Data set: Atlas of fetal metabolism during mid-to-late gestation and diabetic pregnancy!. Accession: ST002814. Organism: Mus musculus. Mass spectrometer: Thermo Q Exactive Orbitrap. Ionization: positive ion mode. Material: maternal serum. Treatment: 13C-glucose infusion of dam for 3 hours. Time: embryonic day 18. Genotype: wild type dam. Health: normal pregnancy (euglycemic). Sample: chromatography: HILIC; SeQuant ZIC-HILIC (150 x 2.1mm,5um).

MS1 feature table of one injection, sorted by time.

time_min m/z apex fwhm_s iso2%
7.95 342.028 1.1e5 18 -
7.95 449.002 1.1e5 12 -
7.95 88.039 1.0e5 21 -
7.95 140.000 1.0e5 15 -
7.95 810.121 1.0e5 15 -
7.95 128.001 7.9e4 15 -
7.95 983.128 7.8e4 21 -
7.95 478.097 7.1e4 15 -
7.95 71.789 7.0e4 12 -
7.95 313.175 6.6e4 79 -
7.95 152.128 6.4e4 31 -
7.95 91.286 6.3e4 12 -
7.95 86.060 5.9e4 61 -
7.95 257.149 5.1e4 73 -
7.95 83.011 4.9e4 12 -
8.00 293.070 3.0e5 24 -
8.00 406.076 2.7e5 19 -
8.00 293.236 2.6e5 22 -
8.00 328.081 2.5e5 18 -
8.00 414.551 2.0e5 12 -
8.00 414.049 1.5e5 12 -
8.00 315.126 1.5e5 24 -
8.00 580.069 1.4e5 16 -
8.00 314.916 1.3e5 19 -
8.00 246.539 1.2e5 12 -
8.00 649.096 1.2e5 15 -
8.00 669.070 1.1e5 15 -
8.00 276.195 1.1e5 146 -
8.00 226.025 9.6e4 12 -
8.00 372.146 8.5e4 18 -
8.00 73.524 6.5e4 12 -
8.06 249.108 2.4e5 19 -
8.06 222.079 1.4e5 16 -
8.06 76.040 1.3e5 25 -
8.06 175.107 6.6e4 25 -
8.11 132.077 3.2e5 22 -
8.11 506.139 2.0e5 19 -
8.11 164.091 1.5e5 22 -
8.11 168.043 1.3e5 22 -
8.11 345.059 6.3e4 22 -
8.11 114.055 5.4e4 34 -
8.11 125.071 4.3e4 35 -
8.17 177.100 3.3e5 16 -
8.17 161.083 3.0e5 16 -
8.17 176.079 2.1e5 19 -
8.17 113.071 2.1e5 16 -
8.17 176.128 2.0e5 16 -
8.17 176.111 1.6e5 12 -
8.17 116.071 1.6e5 25 -
8.17 384.113 1.4e5 19 -
8.17 144.065 9.8e4 19 -
8.17 176.109 9.7e4 16 -
8.17 363.034 8.8e4 22 -
8.17 176.071 8.7e4 12 -
8.17 468.193 8.7e4 12 -
8.17 212.064 8.1e4 25 -
8.17 176.113 6.6e4 12 -
8.17 133.097 5.3e4 16 -
8.17 262.050 4.6e4 12 -
8.17 114.074 4.3e4 12 -
8.22 176.041 2.7e5 12 -
8.22 176.095 2.1e5 12 -
8.22 212.014 1.1e5 22 -
8.22 387.190 1.0e5 16 -
8.22 70.065 5.4e4 25 -
8.22 158.044 5.3e4 22 -
8.22 115.087 4.7e4 16 -
8.22 256.263 4.3e4 35 -
8.22 314.932 4.0e4 15 -
8.22 344.013 3.0e4 16 -
8.22 146.081 2.3e4 25 -
8.27 176.055 3.5e5 25 -
8.27 176.076 2.3e5 16 -
8.27 685.047 1.6e5 31 54
8.27 334.081 1.3e5 25 -
8.27 164.067 8.4e4 56 -
8.27 286.103 6.8e4 12 -
8.27 176.087 5.6e4 12 -
8.27 351.108 5.2e4 22 -
8.27 376.992 5.1e4 12 -
8.27 238.092 4.6e4 22 -
8.27 112.087 3.1e4 31 -
8.27 361.007 2.8e4 12 -
8.27 133.079 2.7e4 16 -
8.32 307.113 3.0e5 32 -
8.32 310.021 1.2e5 15 -
8.32 684.047 1.0e5 19 -
8.32 88.112 7.0e4 19 -
8.32 371.037 5.8e4 16 -
8.32 312.019 5.5e4 12 -
8.32 255.046 5.0e4 19 -
8.32 251.008 3.7e4 12 -
8.32 375.992 3.6e4 12 -
8.32 391.283 3.5e4 34 -
8.32 329.094 3.3e4 16 -
8.32 270.100 3.1e4 12 -
8.32 106.086 3.1e4 19 -
8.32 180.159 2.4e4 25 -
8.32 508.546 2.3e4 12 -
8.37 173.021 3.7e5 19 -
